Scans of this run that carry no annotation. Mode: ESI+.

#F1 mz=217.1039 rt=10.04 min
80.9461: 16
126.9666: 6
133.9294: 14
135.9287: 9
151.9407: 6
152.9824: 6
153.9374: 14
170.9460: 7
174.9554: 13
187.0036: 8
191.0017: 7
212.9968: 8
215.0729: 7
217.1035: 100

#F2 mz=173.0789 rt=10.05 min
125.9670: 11
126.9597: 10
130.0587: 5
132.0010: 8
132.9623: 28
133.9320: 6
150.9684: 8
155.9776: 19
157.0849: 9
169.9507: 11
173.0785: 100

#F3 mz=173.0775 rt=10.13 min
116.0382: 11
122.0580: 8
130.0573: 13
130.9426: 5
131.9316: 14
146.0591: 10
149.9338: 15
150.0103: 13
151.9385: 9
154.9643: 22
165.9671: 9
173.0787: 100

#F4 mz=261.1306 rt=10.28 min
135.9987: 8
144.0538: 11
167.9959: 7
179.1053: 7
185.8810: 10
194.9982: 8
205.1190: 6
230.8636: 7
233.0661: 8
234.8799: 10
261.1317: 100

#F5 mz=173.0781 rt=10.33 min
110.9803: 6
116.9517: 6
116.9694: 9
126.9773: 8
131.9696: 6
132.9322: 5
133.9303: 18
149.9486: 4
150.0313: 8
150.9681: 15
153.9557: 6
173.0768: 100

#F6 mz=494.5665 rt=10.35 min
89.0571: 5
185.0097: 3
263.1107: 4
273.2633: 3
282.9680: 2
283.1723: 18
319.8837: 2
330.1059: 3
404.7899: 2
412.7732: 3
446.7827: 4
463.2013: 4
469.0883: 2
494.5684: 100

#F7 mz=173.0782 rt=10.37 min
87.0465: 16
110.9767: 10
130.9265: 8
131.9295: 15
133.9338: 7
140.9591: 11
163.9704: 10
164.9604: 12
173.0771: 100

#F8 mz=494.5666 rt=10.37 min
113.0225: 2
246.0629: 3
267.2690: 3
274.9149: 3
283.1709: 6
291.1043: 3
325.8463: 2
413.3218: 3
425.0863: 3
427.7520: 3
435.3408: 2
439.8510: 2
478.2002: 2
494.5665: 100

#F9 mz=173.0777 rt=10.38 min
90.9011: 8
96.0640: 8
131.9251: 9
131.9506: 12
132.9459: 8
133.9324: 6
133.9675: 15
154.9650: 10
161.0341: 10
173.0803: 100

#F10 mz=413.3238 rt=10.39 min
181.0255: 5
198.9670: 4
218.9285: 6
229.0446: 4
248.8728: 4
257.1243: 4
278.9709: 4
319.2090: 4
337.1999: 13
339.2190: 8
340.8926: 4
404.7557: 4
411.7788: 4
413.3235: 100

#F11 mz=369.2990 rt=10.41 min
117.0685: 8
130.0634: 5
184.8826: 5
217.9598: 5
236.9640: 8
237.9882: 5
281.1761: 6
293.8103: 5
303.8821: 6
327.8803: 5
336.7359: 6
341.9003: 6
364.0352: 5
369.2960: 100

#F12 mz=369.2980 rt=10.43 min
80.9517: 15
86.0596: 16
128.9511: 16
132.9881: 24
135.0040: 12
138.0664: 13
186.8823: 13
255.9296: 13
286.8762: 17
302.9397: 18
344.8248: 17
347.9312: 13
367.2865: 17
369.2948: 100

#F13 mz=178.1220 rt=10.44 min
91.0540: 7
94.8973: 5
119.0353: 7
119.0515: 8
125.9659: 7
135.9233: 31
137.9193: 18
137.9688: 5
138.9261: 6
153.9358: 6
154.9657: 5
159.0024: 9
161.0830: 8
178.1205: 100

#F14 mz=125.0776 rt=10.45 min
84.9611: 43
115.9635: 100
116.9690: 87

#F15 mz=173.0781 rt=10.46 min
85.0745: 9
90.9488: 7
117.0584: 7
130.9321: 11
132.9570: 11
133.9279: 7
149.9676: 10
169.9480: 9
173.0787: 100

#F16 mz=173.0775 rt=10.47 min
90.9474: 13
108.0907: 12
130.0551: 17
131.9276: 8
133.9286: 29
143.0704: 8
173.0775: 100

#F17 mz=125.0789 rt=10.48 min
83.0577: 19
84.9560: 48
102.9574: 16
115.9651: 34
122.0194: 9
125.0776: 100

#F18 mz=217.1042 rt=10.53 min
80.9460: 4
133.9284: 14
134.9358: 6
135.9234: 8
140.9963: 6
151.9374: 3
174.9011: 5
174.9574: 23
176.9520: 4
192.1367: 5
192.9538: 4
194.9518: 5
217.1030: 100

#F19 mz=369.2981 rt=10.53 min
139.8997: 7
185.9597: 8
210.0540: 9
225.0282: 7
228.1989: 7
265.0537: 12
281.9046: 9
305.9273: 7
346.8612: 8
359.7878: 8
367.1815: 7
367.2708: 10
367.3385: 8
369.2933: 100

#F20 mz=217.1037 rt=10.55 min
83.0202: 7
115.9611: 8
116.0655: 7
133.9013: 6
133.9274: 8
135.9255: 8
151.9404: 14
169.9549: 4
176.9516: 10
194.9854: 6
209.0321: 5
210.9288: 6
217.1054: 100

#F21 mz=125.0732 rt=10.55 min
83.0590: 30
98.9538: 23
115.9620: 45
116.9713: 46
125.0750: 100

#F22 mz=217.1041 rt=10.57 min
133.9257: 15
134.9323: 4
135.9281: 4
143.9562: 4
153.9384: 6
167.9883: 9
174.9528: 12
175.9120: 4
175.9531: 6
176.9857: 9
188.9427: 6
193.9268: 6
212.8859: 5
217.1033: 100

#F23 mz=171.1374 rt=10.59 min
102.0591: 16
109.1001: 9
120.0029: 15
125.9673: 13
130.0577: 12
132.9956: 7
142.9999: 5
165.0045: 13
171.1367: 100

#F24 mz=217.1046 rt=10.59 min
80.9462: 12
85.1033: 5
114.9551: 5
116.1099: 8
133.9290: 16
134.9314: 5
151.9408: 7
156.8926: 4
174.9556: 11
176.9481: 11
179.1309: 7
194.9946: 7
214.1026: 4
217.1045: 100

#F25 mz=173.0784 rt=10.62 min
148.9748: 7
149.9628: 18
153.9611: 4
156.0972: 4
173.0788: 100

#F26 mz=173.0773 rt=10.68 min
102.9459: 5
147.0936: 11
148.9679: 11
161.0313: 11
168.9729: 8
173.0788: 100

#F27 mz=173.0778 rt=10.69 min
109.1006: 8
130.0635: 22
132.9585: 7
133.9305: 10
135.0786: 8
148.9456: 6
151.9311: 8
154.9651: 7
173.0796: 100

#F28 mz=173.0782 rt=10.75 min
86.0954: 10
130.0569: 8
131.0648: 9
138.9627: 7
149.9457: 7
156.0647: 10
156.9695: 7
159.9574: 9
173.0766: 100

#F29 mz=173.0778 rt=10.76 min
84.9377: 6
101.1164: 10
117.0691: 6
130.0646: 11
132.9332: 9
133.9285: 7
136.9518: 7
149.9589: 6
154.9646: 7
155.9693: 8
173.0799: 100

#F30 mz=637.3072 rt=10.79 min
175.0151: 15
189.1428: 9
252.7860: 10
320.9533: 12
337.0214: 30
338.0165: 13
382.7707: 8
393.0912: 14
459.9821: 9
463.9897: 11
524.0934: 9
581.2431: 67
582.2430: 33
637.3004: 100

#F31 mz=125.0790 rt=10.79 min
83.0603: 45
84.0424: 26
84.9589: 66
115.9623: 89
116.9708: 100
122.0210: 92

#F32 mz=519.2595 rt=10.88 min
188.1441: 3
251.0471: 5
307.1105: 7
309.1159: 4
363.1754: 5
379.2827: 3
391.7766: 4
419.2306: 3
436.1509: 3
475.2916: 11
476.6794: 5
491.6733: 4
503.2239: 4
519.2604: 100

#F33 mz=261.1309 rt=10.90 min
80.9521: 13
159.9242: 8
193.8739: 14
202.1240: 12
214.8789: 9
218.9082: 11
230.8681: 10
244.9504: 10
261.1297: 100

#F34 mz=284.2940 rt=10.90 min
85.0270: 10
156.9880: 8
177.0924: 7
220.8583: 7
230.8621: 9
241.8624: 8
242.2417: 11
244.9267: 9
245.8875: 11
255.2508: 7
261.0253: 9
279.9136: 13
282.2885: 10
284.2973: 100

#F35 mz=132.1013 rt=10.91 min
79.9940: 12
86.0970: 76
87.0979: 6
88.0037: 20
97.0110: 16
100.0126: 9
111.0222: 32
112.0204: 9
120.0262: 10
121.9634: 8
124.9670: 4
132.0992: 100

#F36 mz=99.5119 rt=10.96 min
74.9354: 69
89.0125: 100
96.0079: 50
97.0070: 44
98.0074: 67

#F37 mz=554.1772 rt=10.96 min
207.0324: 13
223.0632: 76
224.0665: 15
225.0437: 46
281.0498: 15
285.0076: 24
297.0829: 16
299.0629: 31
301.0584: 13
355.0680: 38
356.0710: 20
371.1017: 100
372.0989: 12
373.0989: 30

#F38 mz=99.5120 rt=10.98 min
88.0050: 25
97.0095: 100
97.0339: 37

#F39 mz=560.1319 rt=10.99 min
201.1005: 9
223.0626: 22
224.0624: 12
225.0394: 10
288.0141: 9
299.0732: 10
339.2295: 11
357.0717: 13
372.0987: 13
373.1011: 20
374.0995: 17
375.1044: 17
392.7654: 9
560.1311: 100

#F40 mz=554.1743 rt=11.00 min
207.0314: 21
223.0655: 49
224.0625: 18
225.0444: 47
226.0450: 21
281.0549: 30
285.0166: 17
297.0811: 26
299.0650: 56
355.0778: 64
357.0647: 19
371.0991: 100
372.0967: 45
373.0940: 62

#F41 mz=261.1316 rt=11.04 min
80.9472: 7
129.9651: 9
164.1024: 10
212.0070: 11
215.8638: 6
219.8815: 9
221.9742: 12
230.8679: 16
233.8950: 10
235.8945: 4
237.8900: 6
261.1335: 100

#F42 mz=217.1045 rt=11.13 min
80.9471: 8
110.0619: 5
115.9626: 3
117.9548: 5
133.9277: 12
135.9228: 6
161.9350: 4
174.9579: 14
175.9558: 4
177.1094: 4
192.9590: 5
194.9678: 4
215.1148: 4
217.1041: 100

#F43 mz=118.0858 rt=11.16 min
115.0528: 6
118.0852: 100

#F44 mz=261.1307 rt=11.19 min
80.9486: 52
158.0693: 50
178.0104: 50
200.9501: 61
202.0147: 48
203.8683: 52
204.9083: 39
210.8795: 39
213.8908: 100
220.8685: 28
256.8942: 37

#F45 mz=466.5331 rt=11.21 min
169.1423: 3
209.0076: 3
260.1251: 3
269.1038: 3
284.7983: 4
304.0737: 3
327.2185: 4
335.9939: 3
353.1982: 3
367.9487: 4
414.2654: 4
449.9092: 3
460.4098: 3
466.5344: 100

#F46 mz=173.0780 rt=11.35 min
128.9586: 9
130.0620: 21
154.9672: 7
173.0772: 100

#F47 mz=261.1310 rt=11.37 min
149.0618: 8
205.0944: 11
220.8748: 8
221.8921: 8
232.0200: 13
240.8753: 5
261.1313: 100

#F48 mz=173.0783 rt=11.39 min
114.0888: 6
130.0597: 19
133.9286: 6
151.9445: 18
173.0788: 100

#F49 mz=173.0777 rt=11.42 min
130.0609: 18
132.0986: 6
133.8999: 5
143.9408: 7
151.9384: 5
155.0202: 8
156.9252: 10
173.0762: 100

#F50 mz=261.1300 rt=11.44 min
80.9476: 7
133.9685: 9
152.1275: 7
162.1054: 9
189.0923: 13
194.0092: 9
214.1139: 5
218.9856: 8
220.8630: 6
222.8665: 7
261.1299: 100

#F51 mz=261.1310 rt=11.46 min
116.9725: 9
128.9594: 15
133.0603: 7
167.0181: 9
195.0127: 8
214.8714: 8
215.8912: 9
220.1047: 8
220.8849: 6
239.8833: 10
245.1477: 5
261.1312: 100

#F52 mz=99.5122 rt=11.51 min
88.0034: 49
96.9996: 100

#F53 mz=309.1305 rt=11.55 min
136.0479: 10
154.0483: 9
197.0355: 9
202.8907: 9
220.8548: 15
239.8595: 10
242.8396: 8
257.1999: 15
262.8278: 10
270.2829: 20
280.2566: 12
288.1747: 10
292.1052: 8
309.1302: 100

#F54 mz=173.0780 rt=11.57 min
104.9930: 7
130.0615: 30
131.0659: 8
131.0837: 11
148.0887: 8
154.0255: 9
157.0849: 10
173.0774: 100

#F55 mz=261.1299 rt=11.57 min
114.1494: 11
135.0012: 11
177.0191: 7
206.1223: 9
220.8932: 12
244.1193: 5
244.1514: 8
252.1432: 11
257.9065: 10
261.1317: 100

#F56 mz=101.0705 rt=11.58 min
88.9944: 9
90.0006: 11
101.0690: 100

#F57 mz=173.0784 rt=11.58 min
86.0984: 13
90.9757: 17
130.0595: 32
130.9342: 9
133.9241: 5
136.9630: 10
149.9622: 7
154.9561: 13
173.0768: 100

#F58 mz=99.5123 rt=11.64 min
81.0427: 13
91.7138: 22
97.0086: 15
99.5118: 100

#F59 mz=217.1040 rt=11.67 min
77.0050: 4
80.9461: 4
116.9707: 3
133.8917: 5
133.9297: 11
135.9320: 3
151.9381: 13
168.8298: 7
176.9528: 4
188.0182: 3
192.9686: 9
217.1024: 100

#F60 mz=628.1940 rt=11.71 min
149.0437: 18
223.0620: 73
225.0443: 35
266.9965: 34
281.0500: 29
285.0079: 40
297.0786: 25
299.0640: 43
355.0677: 69
356.0692: 36
359.0270: 16
371.0998: 100
372.1003: 31
445.1206: 16

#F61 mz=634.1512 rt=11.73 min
223.0669: 13
224.0674: 15
225.0501: 23
227.0422: 13
268.9983: 16
300.0666: 15
356.0782: 12
357.0761: 30
358.0694: 27
372.1011: 22
373.0992: 14
374.0991: 48
448.1179: 15
634.1528: 100

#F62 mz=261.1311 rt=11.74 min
162.9058: 5
163.0998: 7
164.0811: 6
173.0821: 9
185.1140: 8
203.8749: 8
206.1146: 6
218.9939: 8
220.8647: 7
228.8986: 6
231.8669: 9
233.9067: 13
261.1280: 100

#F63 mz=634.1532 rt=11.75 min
224.0638: 25
225.0604: 9
227.0374: 11
266.2813: 9
281.0531: 11
284.0410: 10
287.0126: 14
297.0798: 12
357.0716: 13
358.0720: 11
359.0645: 14
372.1085: 14
374.0985: 14
634.1537: 100

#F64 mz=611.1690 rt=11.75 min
223.0601: 30
225.0420: 39
266.9959: 21
286.0166: 23
299.0541: 16
355.0680: 45
356.0713: 44
359.0325: 17
371.0977: 48
372.1060: 30
373.0988: 16
430.1065: 15
548.7661: 15
609.3462: 100

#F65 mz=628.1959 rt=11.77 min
223.0655: 57
224.0650: 14
225.0483: 13
267.0036: 12
281.0482: 14
297.0847: 24
299.0663: 25
355.0711: 56
356.0719: 30
357.0717: 17
359.0281: 15
371.0996: 100
372.1034: 34
445.1243: 38

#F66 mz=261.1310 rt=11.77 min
123.0457: 7
135.0008: 4
203.8898: 7
220.8760: 10
236.9003: 7
246.1575: 7
261.1323: 100

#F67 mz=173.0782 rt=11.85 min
120.9060: 9
130.0627: 18
131.0683: 9
131.0808: 12
153.9607: 11
173.0773: 100

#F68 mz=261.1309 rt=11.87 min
87.0455: 7
113.0704: 6
121.1029: 5
152.9683: 5
161.0968: 4
185.1109: 9
189.0963: 7
196.9834: 5
231.9037: 5
236.9090: 6
237.8860: 5
238.8775: 11
254.8932: 10
261.1303: 100

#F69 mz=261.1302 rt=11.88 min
80.9381: 6
115.9487: 6
128.0627: 4
133.9645: 6
135.0057: 4
165.1001: 6
184.8869: 6
198.0843: 5
219.1270: 6
231.8963: 5
232.8973: 6
235.9183: 4
237.9986: 4
261.1285: 100

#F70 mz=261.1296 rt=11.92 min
80.9486: 19
119.9574: 9
158.0709: 10
159.0772: 16
165.1019: 10
176.0824: 15
184.8844: 11
192.8730: 9
197.9656: 11
198.8692: 15
213.1051: 15
218.8683: 10
243.8841: 12
261.1271: 100

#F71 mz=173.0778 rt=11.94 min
104.9914: 6
110.0492: 7
110.9129: 12
130.0634: 11
133.9332: 12
156.9295: 8
173.0771: 100

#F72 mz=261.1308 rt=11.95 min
123.1184: 8
134.9984: 6
201.0566: 7
203.8796: 8
217.9974: 8
220.8672: 8
220.9763: 11
221.9870: 12
232.9026: 6
235.8991: 7
238.8657: 9
243.8624: 8
251.9125: 6
261.1285: 100

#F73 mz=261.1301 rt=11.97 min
86.0981: 9
125.0827: 9
183.1704: 5
210.8789: 6
216.8739: 5
218.8847: 10
220.8644: 6
233.8981: 12
241.8551: 6
243.9014: 16
255.9020: 8
261.1302: 100

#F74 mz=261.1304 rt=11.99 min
82.9423: 4
95.0833: 8
116.9728: 7
120.9855: 6
148.1169: 10
149.0255: 9
173.0980: 4
184.2038: 5
187.1038: 7
202.1236: 6
202.8708: 6
215.8939: 7
221.9647: 4
261.1313: 100

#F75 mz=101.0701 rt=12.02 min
98.0075: 4
101.0706: 100

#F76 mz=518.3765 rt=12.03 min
137.0078: 5
249.0655: 35
305.1313: 41
306.1359: 14
361.1922: 58
362.1957: 25
415.8191: 6
417.2523: 43
418.2526: 18
456.7321: 5
473.3159: 100
474.3196: 34
475.3348: 7
518.3702: 36

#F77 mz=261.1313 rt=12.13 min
90.9791: 12
133.9752: 7
135.0111: 12
165.0898: 12
193.0973: 14
195.9431: 8
199.1491: 6
205.1185: 12
220.9999: 6
236.8982: 11
254.8913: 9
261.1319: 100

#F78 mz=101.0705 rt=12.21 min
100.0081: 7
100.0739: 16
100.1135: 6
101.0715: 100

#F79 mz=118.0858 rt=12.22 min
76.9295: 4
118.0864: 100

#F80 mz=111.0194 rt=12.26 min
78.9973: 16
84.9434: 11
88.0047: 81
93.0014: 14
97.0097: 100
100.0129: 31
106.0161: 42
109.0141: 52

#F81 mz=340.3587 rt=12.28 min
80.9474: 25
135.0035: 25
139.1120: 10
147.1173: 12
173.0223: 13
191.0748: 11
197.9475: 16
227.9302: 11
244.8802: 14
251.1688: 12
291.8952: 14
313.9071: 10
338.3359: 26
340.3581: 100

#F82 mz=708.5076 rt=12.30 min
184.0725: 100
327.0762: 20
383.1422: 14
439.2032: 55
495.2622: 61
496.2705: 33
551.3235: 66
552.3352: 27
607.3856: 63
608.3863: 15
663.4484: 66
664.4513: 38
706.5461: 23
708.5121: 89

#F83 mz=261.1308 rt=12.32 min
80.9464: 9
90.9762: 8
135.0002: 9
146.0561: 4
160.0826: 7
176.1389: 4
202.1152: 8
210.8816: 5
237.9025: 7
243.1248: 10
261.1285: 100

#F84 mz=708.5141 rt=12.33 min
184.0724: 38
313.2794: 10
383.1402: 13
439.2029: 26
495.2662: 52
496.2682: 12
551.3199: 26
552.3313: 17
607.3965: 51
608.3841: 18
663.4506: 43
664.4583: 23
706.5298: 10
708.5178: 100

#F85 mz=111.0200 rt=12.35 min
88.0045: 100
92.9997: 29
97.0085: 100
98.0085: 35
101.0101: 30
109.0194: 46

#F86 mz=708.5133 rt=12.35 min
184.0738: 48
251.0474: 18
383.1385: 21
439.2081: 34
495.2647: 79
496.2727: 28
551.3309: 53
552.3309: 34
607.3889: 90
608.3971: 26
663.4559: 83
664.4545: 60
706.5450: 32
708.5137: 100

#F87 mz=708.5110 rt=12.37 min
184.0733: 33
327.0750: 13
383.1330: 15
439.2007: 31
440.2082: 13
495.2662: 63
551.3288: 39
552.3326: 13
607.3864: 53
608.3923: 17
663.4548: 100
664.4583: 41
706.5366: 20
708.5144: 100

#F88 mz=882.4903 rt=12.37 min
146.9822: 5
184.0704: 5
217.1089: 10
246.9022: 6
305.9792: 100
306.9764: 14
419.2629: 4
478.3255: 8
627.5300: 18
861.4918: 6
862.5130: 5
880.4773: 26
880.6684: 5
882.4873: 69

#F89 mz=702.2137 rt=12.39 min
184.0739: 22
223.0620: 50
225.0422: 46
285.0098: 33
299.0619: 43
341.0186: 22
355.0706: 100
356.0696: 20
359.0269: 31
371.1013: 89
372.1026: 31
373.1006: 20
429.0870: 20
445.1202: 46

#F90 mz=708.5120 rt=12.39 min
184.0711: 29
225.0461: 15
301.0597: 15
327.0690: 15
383.1398: 28
439.2037: 33
495.2656: 79
496.2694: 17
551.3251: 41
552.3320: 17
607.3936: 46
608.3907: 19
663.4557: 56
708.5086: 100

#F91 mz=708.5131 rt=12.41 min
184.0737: 23
373.1020: 15
383.1389: 17
439.2021: 38
495.2642: 41
496.2679: 17
551.3281: 37
552.3375: 18
607.3924: 43
608.3991: 16
663.4567: 57
664.4582: 23
706.5471: 13
708.5114: 100

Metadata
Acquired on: maXis
Run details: run type: pooled QC
Data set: CalTech murine model autism study
